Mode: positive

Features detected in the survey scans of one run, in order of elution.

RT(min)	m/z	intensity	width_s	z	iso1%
8.09	254.872	7.1e0	10	-	-
8.09	127.047	6.1e0	9	-	-
8.09	560.154	5.1e0	9	-	-
8.11	156.999	1.1e1	9	-	-
8.13	112.966	1.7e1	5	-	-
8.15	304.870	1.0e1	7	-	-
8.15	110.983	9.1e0	11	-	-
8.16	181.937	1.8e1	36	-	-
8.16	106.916	5.1e0	10	-	-
8.18	482.261	1.6e1	5	-	-
8.18	102.515	1.3e1	14	-	-
8.18	519.152	8.1e0	9	-	-
8.18	103.964	6.1e0	15	-	-
8.20	335.082	1.6e1	8	-	-
8.20	245.899	1.1e1	7	-	-
8.20	211.449	4.1e0	8	-	-
8.21	153.970	1.8e1	11	-	-
8.21	183.941	1.0e1	7	-	-
8.23	260.920	5.5e0	9	-	-
8.23	119.021	3.0e0	8	-	-
8.25	108.522	1.2e1	19	-	-
8.26	109.976	1.9e1	15	-	-
8.26	313.922	1.2e1	5	-	-
8.26	174.969	8.1e0	12	-	-
8.28	142.999	1.9e1	18	-	-
8.30	175.158	7.1e0	12	-	-
8.30	208.957	5.1e0	7	-	-
8.30	133.935	4.3e0	10	-	-
8.32	304.877	9.1e0	7	-	-
8.33	297.102	1.9e1	7	-	-
8.33	211.179	1.1e1	7	-	-
8.33	281.068	1.1e1	9	-	-
8.33	149.033	8.4e0	11	-	-
8.35	179.005	1.9e1	28	-	-
8.35	229.210	1.1e1	7	-	-
8.35	118.964	9.1e0	10	-	-
8.35	367.839	3.0e0	7	-	-
8.37	101.084	1.1e1	9	-	-
8.37	102.968	8.1e0	7	-	-
8.37	129.965	4.1e0	7	-	-
